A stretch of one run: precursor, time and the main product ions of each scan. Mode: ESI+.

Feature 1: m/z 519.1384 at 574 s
<productMz>147.0661 149.0452 167.0554 168.0569 169.0526 223.0624 225.0439 226.0454 239.0952 240.0965 267.0012 281.0517 282.0492 283.0312 284.0317 285.0097 299.0622 300.0620 301.0592 326.9668 344.9770 345.9755 346.9755 359.0287 360.0270 415.0368</productMz>
<rel_int>3 11 42 5 2 4 14 3 12 2 3 13 3 12 2 3 100 27 11 5 24 6 3 8 3 5</rel_int>

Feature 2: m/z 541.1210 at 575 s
<productMz>149.0459 151.0409 167.0549 168.0549 169.0520 223.0623 225.0435 226.0460 227.0410 239.0935 240.0994 241.0920 281.0527 283.0464 299.0609 300.0618 301.0592 302.0633 303.0566 345.9771 346.9753 347.9744 360.0271 361.0270 416.0325 417.0346 418.0352 541.1196</productMz>
<rel_int>1 1 4 1 2 1 1 1 1 1 1 1 1 1 6 5 11 3 1 1 2 1 1 1 1 2 1 100</rel_int>

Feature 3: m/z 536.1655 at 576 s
<productMz>147.0659 149.0451 167.0554 168.0559 221.0844 223.0628 225.0433 239.0950 240.0956 281.0512 282.0514 283.0334 285.0092 299.0616 300.0627 301.0605 326.9669 344.9766 345.9766 346.9728 359.0286 360.0296 415.0361 416.0373 417.0335 503.1050</productMz>
<rel_int>3 10 39 4 2 5 10 12 2 14 4 4 2 100 24 13 4 20 5 4 13 3 15 6 3 2</rel_int>

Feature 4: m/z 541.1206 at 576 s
<productMz>149.0438 167.0552 168.0564 169.0528 225.0429 227.0425 239.0946 240.0953 241.0917 282.0502 283.0490 284.0462 285.0349 286.0270 299.0622 300.0635 301.0594 302.0612 303.0598 344.9784 345.9798 346.9726 347.9698 361.0277 362.0292 417.0334 418.0351 541.1207</productMz>
<rel_int>1 5 1 2 1 1 1 1 1 1 1 1 1 1 6 5 10 3 1 1 1 2 1 1 1 2 1 100</rel_int>

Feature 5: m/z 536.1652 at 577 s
<productMz>147.0657 149.0448 167.0555 168.0569 169.0540 223.0638 225.0435 239.0947 240.0968 281.0511 282.0504 283.0321 299.0617 300.0623 301.0591 326.9668 344.9762 345.9776 346.9737 359.0285 360.0302 415.0364 416.0363 417.0330</productMz>
<rel_int>2 11 37 4 3 6 11 11 3 14 4 4 100 25 12 3 20 6 3 10 3 13 5 4</rel_int>

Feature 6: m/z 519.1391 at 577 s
<productMz>147.0645 149.0450 167.0555 168.0582 223.0614 225.0428 226.0407 239.0949 240.0940 265.0213 281.0524 282.0515 283.0320 284.0317 285.0150 299.0614 300.0623 301.0593 326.9677 327.9653 344.9773 345.9762 346.9747 359.0283 360.0309 362.9876 415.0340 416.0360</productMz>
<rel_int>3 8 46 6 5 16 3 10 3 3 16 3 10 3 3 100 29 12 6 2 28 7 7 9 3 2 7 2</rel_int>

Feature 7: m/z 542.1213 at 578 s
<productMz>149.0462 150.0434 151.0462 167.0568 168.0565 169.0533 225.0419 227.0469 239.0981 240.0977 241.0937 282.0510 283.0476 285.0493 299.0641 300.0620 301.0604 302.0580 303.0605 328.9639 346.9772 347.9789 360.0270 361.0244 362.0276 418.0315 419.0346 542.1205</productMz>
<rel_int>2 1 1 8 4 5 1 1 2 1 1 1 1 1 5 8 10 5 4 1 3 4 2 1 2 2 2 100</rel_int>

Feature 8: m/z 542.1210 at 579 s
<productMz>128.0753 150.0503 151.0379 167.0560 168.0605 169.0508 224.0622 225.0628 225.0914 227.0381 239.0935 242.0932 282.0521 283.0474 299.0592 300.0586 301.0593 302.0600 303.0549 304.0547 345.9790 346.9741 347.9733 348.9679 417.0290 418.0337 419.0287 542.1204</productMz>
<rel_int>1 1 3 5 1 3 1 2 1 1 2 1 1 4 3 5 12 6 3 2 1 3 4 3 1 3 2 100</rel_int>

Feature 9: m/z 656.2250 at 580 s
<productMz>223.0631 237.0795 238.0790 239.0750 240.0763 311.0991 355.0657</productMz>
<rel_int>4 100 24 10 2 4 3</rel_int>

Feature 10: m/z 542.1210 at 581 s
<productMz>147.0576 149.0469 167.0555 168.0536 169.0568 190.0710 225.0533 226.0384 227.0325 283.0468 284.0474 285.0246 286.0226 299.0643 300.0653 301.0600 302.0568 303.0540 305.0526 306.0670 346.9685 347.9736 348.9753 399.0167 418.0447 429.0503 540.5217 542.1199</productMz>
<rel_int>2 3 7 4 2 2 2 3 2 2 4 3 2 2 6 18 6 8 3 2 4 3 3 2 2 2 2 100</rel_int>

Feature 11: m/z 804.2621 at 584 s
<productMz>149.0446 167.0549 223.0613 225.0471 239.0948 240.0969 241.0966 285.0089 299.0632 341.0180 344.9782 355.0724 356.0670 359.0263 371.0974 415.0327 418.9967 429.0910 474.9998 475.9977 477.0039 478.9622 493.0101 536.9742 563.0695 564.0935 565.0800 651.1470</productMz>
<rel_int>16 64 20 15 100 10 12 11 18 10 10 29 19 24 10 14 17 20 35 21 11 13 17 10 10 14 12 11</rel_int>

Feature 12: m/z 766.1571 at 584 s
<productMz>167.0542 223.0638 224.0646 225.0605 226.0450 227.0502 285.0079 286.0114 287.0061 297.0831 299.0626 300.0614 301.0591 302.0626 355.0700 356.0716 357.0683 358.0680 359.0274 359.0654 360.0284 361.0296 372.1021 373.0964 374.0974 375.0822 431.0858 766.1555</productMz>
<rel_int>3 19 9 8 4 2 6 5 5 4 18 11 18 4 16 16 20 9 3 6 5 5 4 8 4 4 4 100</rel_int>

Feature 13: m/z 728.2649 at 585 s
<productMz>149.0422 167.0577 168.0541 191.0693 221.0827 223.0648 225.0425 226.0496 239.0955 240.0938 241.0937 242.0940 281.0500 285.0080 286.0092 299.0618 300.0598 303.0230 355.0710 356.0695 357.0893 359.0307 360.0269 361.0264 416.0397 429.0945 541.1186 726.2400</productMz>
<rel_int>15 68 31 13 22 10 39 14 100 39 34 16 11 21 17 80 33 11 64 25 13 48 19 15 13 12 11 12</rel_int>

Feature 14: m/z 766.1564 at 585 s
<productMz>223.0626 224.0650 225.0571 227.0458 285.0137 286.0157 287.0063 288.0109 299.0609 300.0671 301.0600 302.0596 303.0598 355.0698 356.0708 357.0675 358.0676 359.0272 360.0251 361.0236 373.0986 374.0941 375.0873 431.0886 705.1836 706.1924 707.1923 766.1555</productMz>
<rel_int>27 21 14 9 9 9 7 6 37 20 24 10 8 20 11 24 18 6 7 11 10 11 6 12 12 12 11 100</rel_int>

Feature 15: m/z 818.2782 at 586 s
<productMz>132.1040 167.0554 181.0725 223.0657 225.0418 237.0793 238.0838 239.0942 281.0520 285.0099 299.0608 300.0630 311.0991 355.0701 356.0641 359.0287 360.0245 361.0257 371.1005 373.0819 415.0366 429.0873 430.0889 467.1052 468.1026 469.1005 541.1179 542.1241</productMz>
<rel_int>21 55 20 19 28 98 31 34 17 21 96 25 15 97 16 100 14 26 36 32 18 25 14 22 20 16 41 20</rel_int>

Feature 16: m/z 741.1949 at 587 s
<productMz>149.0453 167.0557 168.0565 221.0848 225.0421 226.0421 227.0365 239.0948 240.0951 281.0523 285.0135 299.0622 300.0638 301.0612 303.0213 341.0205 344.9766 345.9825 346.9760 355.0713 356.0676 359.0301 360.0285 361.0271 415.0373 416.0374 417.0326 429.0892</productMz>
<rel_int>10 44 5 5 26 5 4 39 7 11 10 100 23 10 4 6 12 5 4 13 4 52 13 10 20 7 3 8</rel_int>

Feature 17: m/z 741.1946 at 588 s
<productMz>147.0625 149.0457 167.0565 168.0560 221.0872 222.0800 223.0592 225.0419 239.0966 267.0031 281.0510 285.0117 286.0080 299.0614 300.0612 301.0556 303.0256 341.0135 342.0200 344.9741 345.9756 346.9707 355.0690 359.0273 360.0294 415.0352 418.9907 429.0818</productMz>
<rel_int>8 10 27 7 6 7 7 23 35 8 13 7 6 100 32 14 9 10 7 14 6 5 18 49 18 18 7 5</rel_int>

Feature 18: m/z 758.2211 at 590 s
<productMz>149.0443 167.0566 221.0832 223.0650 225.0426 226.0468 239.0951 240.0941 281.0516 285.0093 295.1039 299.0619 300.0612 301.0619 341.0187 344.9767 355.0695 356.0699 357.0649 359.0271 360.0264 361.0280 415.0367 416.0345 417.0380 429.0896 430.0864 503.1104</productMz>
<rel_int>6 33 6 12 35 7 50 9 13 12 5 100 29 13 5 12 39 10 6 51 18 8 24 9 5 19 7 9</rel_int>

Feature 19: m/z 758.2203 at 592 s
<productMz>149.0443 167.0556 168.0568 221.0839 225.0429 226.0432 239.0954 240.0948 281.0507 285.0096 299.0617 300.0617 301.0597 341.0201 344.9766 355.0687 356.0696 357.0667 359.0281 360.0290 361.0253 415.0363 416.0376 417.0357 429.0891 430.0894 503.1073 504.1072</productMz>
<rel_int>8 41 5 7 25 5 46 9 13 8 100 24 12 7 12 26 8 5 51 19 9 26 9 5 16 8 12 6</rel_int>

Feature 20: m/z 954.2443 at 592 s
<productMz>149.0441 167.0558 181.0716 239.0956 299.0609 355.0670 359.0285 433.0737 467.1027 541.1190 542.1212 543.1176 594.9348 608.9893 609.9880 610.9899 624.9836 626.9948 683.0122 713.0566 714.0562 729.0887 801.1255 802.1226 803.1222 819.1390 820.1379 821.1405</productMz>
<rel_int>25 100 32 57 32 42 25 33 29 73 50 32 39 78 47 34 22 24 34 50 32 40 63 43 38 54 36 36</rel_int>

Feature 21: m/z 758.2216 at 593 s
<productMz>149.0443 167.0555 168.0559 221.0840 225.0434 226.0430 239.0946 240.0947 241.0925 281.0517 285.0097 299.0615 300.0621 301.0597 341.0162 344.9763 355.0699 356.0713 357.0675 359.0273 360.0289 361.0244 415.0366 416.0379 417.0341 429.0865 430.0887 503.1066</productMz>
<rel_int>11 38 5 7 27 5 43 8 4 12 9 100 25 11 6 9 28 8 6 58 16 10 29 10 7 17 7 12</rel_int>

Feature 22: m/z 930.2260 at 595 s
<productMz>167.0559 223.0631 224.0631 225.0446 285.0104 287.0062 299.0612 300.0628 301.0591 355.0697 356.0697 357.0674 358.0691 359.0273 360.0300 361.0267 362.0248 371.1004 372.1012 373.0958 374.0928 375.0842 429.0887 430.0879 431.0862 432.0880 447.1158 930.2242</productMz>
<rel_int>3 6 2 4 4 2 12 8 7 25 17 21 8 10 8 10 4 8 7 8 3 2 6 6 7 3 3 100</rel_int>

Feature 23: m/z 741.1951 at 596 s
<productMz>147.0646 149.0436 167.0548 168.0576 221.0846 225.0429 227.0384 239.0954 281.0524 282.0532 285.0127 299.0608 300.0630 301.0618 302.0592 341.0195 343.0088 344.9782 345.9778 346.9776 355.0687 356.0691 359.0282 360.0263 361.0317 415.0345 417.0304 429.0903</productMz>
<rel_int>5 10 59 5 5 22 5 45 16 6 6 100 20 12 6 10 5 11 6 6 15 8 52 13 8 27 6 8</rel_int>

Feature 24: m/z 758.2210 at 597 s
<productMz>149.0453 167.0557 168.0556 221.0846 225.0428 226.0429 239.0950 240.0958 281.0515 285.0094 299.0617 300.0624 301.0604 341.0182 344.9770 355.0696 356.0708 357.0680 359.0281 360.0292 361.0259 415.0359 416.0376 417.0343 429.0882 430.0896 503.1071 504.1088</productMz>
<rel_int>11 44 5 9 28 6 47 10 15 9 100 26 13 9 14 28 9 5 61 19 11 27 10 7 17 7 12 5</rel_int>

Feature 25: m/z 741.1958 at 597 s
<productMz>149.0455 167.0563 169.0521 225.0406 239.0955 240.0979 241.0987 281.0523 285.0080 299.0614 300.0625 301.0627 326.9662 341.0205 342.9993 344.9762 345.9788 346.9758 355.0692 356.0713 357.0712 359.0286 360.0291 361.0248 415.0374 416.0379 418.0228 429.0893</productMz>
<rel_int>7 57 4 27 47 4 6 14 13 100 34 13 4 6 4 18 11 5 21 5 4 43 16 6 12 8 4 5</rel_int>

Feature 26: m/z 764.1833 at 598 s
<productMz>167.0564 168.0555 169.0531 225.0422 226.0447 227.0412 239.0957 240.0954 241.0916 283.0487 299.0621 300.0610 301.0594 302.0599 346.9769 355.0696 356.0704 357.0691 359.0300 360.0289 361.0256 362.0282 416.0402 417.0358 418.0360 431.0875 505.1039 764.1801</productMz>
<rel_int>63 24 18 45 17 27 61 34 35 18 100 65 98 27 17 21 21 32 54 41 73 30 17 40 21 29 21 56</rel_int>

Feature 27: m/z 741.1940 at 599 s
<productMz>147.0645 167.0546 168.0548 195.0020 222.0848 225.0431 239.0967 240.0917 281.0500 282.0492 285.0116 299.0616 300.0608 301.0671 303.0274 341.0191 344.9804 346.9790 355.0773 356.0663 359.0269 360.0263 415.0378 416.0371 417.0292 429.0903 431.0904 459.1891</productMz>
<rel_int>6 62 7 5 6 37 63 5 20 6 13 100 28 6 6 10 14 6 11 10 54 14 16 11 7 8 5 5</rel_int>

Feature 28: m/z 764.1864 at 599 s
<productMz>167.0548 168.0544 169.0552 225.0419 227.0404 239.0958 240.0965 241.0929 287.0070 299.0616 300.0605 301.0598 302.0605 303.0580 344.9791 355.0679 356.0720 357.0645 358.0687 359.0285 360.0295 361.0256 362.0252 363.0222 415.0366 417.0318 431.0862 764.1778</productMz>
<rel_int>72 16 18 43 20 58 34 42 17 83 82 100 28 20 22 27 24 24 19 33 35 65 34 16 17 34 18 42</rel_int>

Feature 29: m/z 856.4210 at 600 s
<productMz>354.8665 372.8829 373.8843 374.8799 375.8746 390.8948 391.8929 392.8877 393.8919 396.9227 397.9183 398.9211 414.9303 415.9334 416.9231 432.9420 438.9722 439.9673 440.9789 456.9810 457.9791 458.9665 474.9875 476.9977 481.0123 482.0172 499.0214 500.0298</productMz>
<rel_int>5 76 28 19 5 60 7 7 4 44 20 13 100 16 8 11 21 6 7 42 17 5 10 6 13 8 16 5</rel_int>

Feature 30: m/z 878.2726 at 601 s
<productMz>135.0213 167.0559 168.0577 221.0833 225.0450 237.0796 239.0952 240.0963 241.0910 285.0071 299.0606 355.0720 359.0303 415.0385 416.0334 418.9990 460.9492 461.9461 474.9988 478.9610 479.9794 493.0160 549.0203 550.0251 637.1000 638.1023 639.0877 653.1285</productMz>
<rel_int>9 100 11 10 16 9 84 18 20 10 35 24 19 21 9 15 25 11 17 18 10 11 30 15 17 12 15 11</rel_int>

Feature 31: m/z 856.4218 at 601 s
<productMz>167.0553 168.0605 223.0608 226.0456 239.0942 299.0628 300.0617 301.0582 302.0305 357.0690 361.0246 372.8835 373.8854 374.8788 390.8946 392.8908 396.9159 397.9149 414.9295 416.9297 438.9686 439.9627 456.9766 457.9770 458.9585 475.9918 639.0901 640.1035</productMz>
<rel_int>46 49 22 18 44 37 22 52 21 34 19 84 36 19 94 19 81 37 100 33 46 20 74 19 18 29 19 27</rel_int>

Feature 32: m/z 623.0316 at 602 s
<productMz>248.9795 267.9347 269.9391 287.9514 289.9470 290.9226 316.9340 329.9177 331.9550 333.9520 349.9815 351.9654 352.9424 373.9746 393.9740 413.9794 415.9690 416.9638 417.9679 455.9947 457.9859 475.9922 477.9904 540.0093 540.9996 558.0148 559.0279 623.0371</productMz>
<rel_int>6 6 6 9 11 8 5 7 16 13 6 28 6 8 15 26 18 8 7 26 15 28 30 100 14 25 9 80</rel_int>

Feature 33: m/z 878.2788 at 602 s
<productMz>149.0461 167.0545 168.0532 221.0831 225.0444 239.0959 240.0981 241.0922 299.0640 300.0635 344.9713 355.0638 359.0295 415.0318 460.9481 475.0086 478.9569 479.9571 493.0136 549.0242 550.0300 551.0201 594.9278 595.9352 637.0905 638.0981 639.0825 668.9535</productMz>
<rel_int>15 96 14 21 32 100 25 16 43 12 11 13 24 24 16 27 32 17 13 29 20 13 13 12 27 27 13 15</rel_int>

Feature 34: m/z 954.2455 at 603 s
<productMz>135.0216 149.0456 167.0566 168.0542 169.0520 221.0841 225.0482 239.0943 240.0928 299.0607 355.0681 460.9437 478.9696 549.0281 594.9365 595.9396 596.9299 608.9952 610.9918 669.9510 683.0040 684.0050 685.0089 699.0664 771.0701 772.0651 773.0812 865.0864</productMz>
<rel_int>32 14 100 32 12 13 12 88 17 46 20 12 19 18 48 15 17 17 15 16 45 29 31 15 21 12 14 13</rel_int>

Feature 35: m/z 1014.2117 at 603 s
<productMz>167.0566 181.0736 225.0470 239.0942 355.0666 415.0343 418.9925 535.9812 654.8970 655.8906 668.9609 669.9471 670.9461 684.9453 685.9484 686.9725 742.9639 744.9739 773.0208 774.0150 775.0139 789.0531 790.0519 791.0406 792.0336 793.0372 847.0261 863.0607</productMz>
<rel_int>25 24 22 29 21 18 18 14 14 15 78 43 29 19 18 17 30 20 58 55 28 100 52 75 33 25 22 32</rel_int>

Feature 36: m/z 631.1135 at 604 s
<productMz>176.0534 179.1113 230.9186 276.9881 501.3560 631.1143</productMz>
<rel_int>3 4 3 3 3 100</rel_int>

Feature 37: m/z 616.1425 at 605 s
<productMz>167.0559 168.0561 169.0526 239.0944 240.0963 241.0927 242.0945 243.0901 285.0097 286.0097 287.0075 288.0066 299.0631 300.0636 301.0602 302.0608 303.0178 305.0186 346.9724 355.0695 356.0701 357.0688 358.0685 359.0658 420.9937 421.9926 422.9926 616.1412</productMz>
<rel_int>50 24 22 60 53 58 21 12 38 27 59 30 36 37 59 38 12 19 14 36 49 100 76 36 30 28 14 88</rel_int>

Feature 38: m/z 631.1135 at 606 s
<productMz>150.0479 235.0531 273.2175 316.0851 349.1796 614.5463 631.1172</productMz>
<rel_int>6 5 4 6 6 5 100</rel_int>

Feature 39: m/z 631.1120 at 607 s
<productMz>167.0492 211.1147 213.2309 527.3254 631.1138</productMz>
<rel_int>4 5 4 4 100</rel_int>

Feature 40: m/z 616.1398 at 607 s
<productMz>167.0551 168.0558 169.0524 239.0940 240.0952 241.0925 242.0927 285.0089 286.0104 287.0074 288.0084 289.0049 299.0599 300.0616 301.0588 302.0598 303.0587 305.0151 346.9734 355.0692 356.0698 357.0674 358.0671 359.0661 420.9931 421.9908 422.9916 616.1379</productMz>
<rel_int>57 21 20 61 42 51 14 33 31 54 28 15 28 36 64 32 13 14 14 35 50 100 68 37 24 26 17 89</rel_int>

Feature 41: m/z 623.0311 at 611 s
<productMz>112.9957 141.0033 162.0503 186.9612 204.9693 227.9876 237.0804 247.9285 265.9488 269.9312 287.9518 289.9437 309.9497 329.9549 331.9549 333.9454 352.9302 393.9661 413.9800 415.9747 455.9836 457.9837 475.9922 477.9925 540.0038 541.0060 558.0167 623.0337</productMz>
<rel_int>5 5 7 7 9 11 59 5 6 5 8 6 10 6 5 6 8 12 15 12 12 8 28 23 100 14 31 67</rel_int>

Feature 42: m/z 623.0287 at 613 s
<productMz>170.9677 182.9697 237.0793 239.0833 287.9481 289.9329 291.9352 311.9438 329.9556 331.9518 351.9573 352.9471 371.9727 391.9850 393.9702 411.9711 413.9791 415.9723 455.9919 457.9807 475.9908 477.9897 478.9773 540.0026 541.0023 541.0381 558.0141 623.0298</productMz>
<rel_int>6 7 7 7 7 6 7 12 8 12 20 9 6 8 15 8 11 10 17 11 24 30 12 100 11 8 30 93</rel_int>

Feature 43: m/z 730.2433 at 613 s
<productMz>237.0795 238.0794 239.0780 311.0988</productMz>
<rel_int>100 19 12 8</rel_int>

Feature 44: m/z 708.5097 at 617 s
<productMz>383.1435 439.2028 440.2048 495.2646 496.2689 497.2678 551.3271 552.3318 553.3346 607.3893 608.3926 609.3975 663.4534 664.4550 665.4567</productMz>
<rel_int>5 22 5 100 33 5 99 35 6 74 31 8 44 17 5</rel_int>

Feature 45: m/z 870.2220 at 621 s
<productMz>167.0555 223.0646 224.0646 225.0451 237.0790 238.0810 239.0766 285.0098 286.0084 299.0598 300.0601 301.0580 303.0190 355.0687 356.0712 357.0667 358.0690 359.0275 359.0652 360.0273 361.0252 362.0322 371.1036 372.0980 373.0986 374.0844 431.0854 870.2224</productMz>
<rel_int>17 36 15 24 68 47 51 16 20 64 32 51 16 78 78 100 25 36 13 18 42 22 14 18 20 14 18 98</rel_int>

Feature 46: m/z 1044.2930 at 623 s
<productMz>149.0442 167.0546 168.0560 225.0437 239.0947 240.0951 241.0915 295.1044 299.0626 300.0620 355.0714 415.0388 478.9641 534.9755 549.0200 594.9394 595.9392 608.9952 612.9526 668.9556 669.9515 683.0125 684.0088 684.9992 758.0294 771.0752 772.0688 878.1440</productMz>
<rel_int>19 73 28 40 100 16 16 12 33 12 20 16 19 17 15 15 13 18 19 26 24 24 20 12 13 18 14 12</rel_int>

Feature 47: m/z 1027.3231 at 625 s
<productMz>223.0648 239.0981 299.0621 355.0702 356.0710 357.0690 359.0306 371.1020 429.0855 433.0800 434.0832 467.1018 468.1075 469.1088 507.0942 508.0900 509.0958 541.1193 542.1208 543.1232 544.1212 545.1256 581.1160 615.1442 616.1403 1023.2149 1024.2069 1025.2214</productMz>
<rel_int>13 14 20 42 13 13 21 18 12 12 12 47 18 14 34 19 13 100 61 49 34 10 13 18 9 11 13 10</rel_int>

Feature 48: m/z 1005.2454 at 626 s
<productMz>167.0553 223.0646 285.0114 299.0626 300.0651 301.0590 355.0704 356.0709 357.0695 358.0710 359.0301 359.0661 360.0289 361.0279 362.0275 371.1017 372.1035 373.0987 374.0972 375.0877 429.0903 430.0908 431.0874 432.0870 446.1192 447.1196 1003.2460 1005.2447</productMz>
<rel_int>4 7 6 11 8 11 29 22 32 14 13 7 9 11 7 14 12 13 7 4 8 9 13 6 4 7 100 94</rel_int>

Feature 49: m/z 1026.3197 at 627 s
<productMz>167.0560 223.0615 225.0445 239.0958 299.0664 300.0609 355.0691 356.0678 359.0291 371.1010 429.0894 433.0798 445.1186 467.0974 468.1032 503.1052 507.0902 508.0955 509.0950 541.1223 542.1213 543.1258 544.1246 615.1407 616.1439 617.1381 1022.2260 1024.2211</productMz>
<rel_int>9 7 8 18 19 10 36 16 20 27 19 11 11 29 16 9 21 24 11 100 54 35 12 24 23 19 10 10</rel_int>

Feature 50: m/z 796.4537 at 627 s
<productMz>294.9055 295.9071 296.9101 312.9184 313.9100 318.9384 330.9223 335.9246 336.9530 337.9489 338.9524 354.9638 355.9578 356.9613 377.9714 379.0023 380.0038 381.0012 397.0103 398.0142 399.0079 421.0503 439.0557 440.0552 463.0884 481.1088 505.1404 577.5175</productMz>
<rel_int>100 21 19 18 4 4 4 7 68 8 9 60 6 11 4 45 13 11 19 9 4 20 25 7 7 12 4 5</rel_int>

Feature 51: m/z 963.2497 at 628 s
<productMz>149.0481 167.0565 225.0423 226.0430 239.0967 240.0934 241.0968 281.0532 285.0120 295.1058 299.0637 300.0623 301.0607 341.0200 344.9758 355.0693 356.0705 357.0656 359.0295 360.0287 361.0286 373.0811 415.0396 416.0360 417.0333 429.0884 430.0906 503.1076</productMz>
<rel_int>9 44 41 9 80 16 10 23 10 7 100 24 12 8 8 63 20 9 60 21 12 6 23 10 7 26 11 14</rel_int>

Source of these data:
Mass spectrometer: maXis
Study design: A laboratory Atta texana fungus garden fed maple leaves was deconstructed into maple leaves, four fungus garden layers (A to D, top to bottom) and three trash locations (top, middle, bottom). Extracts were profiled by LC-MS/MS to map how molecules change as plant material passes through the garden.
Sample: method: C18 reversed phase LC, maXis Q-TOF, ESI positive; run type: blank
Study: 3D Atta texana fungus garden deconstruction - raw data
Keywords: Atta texana, Fungus-growing Atta texana
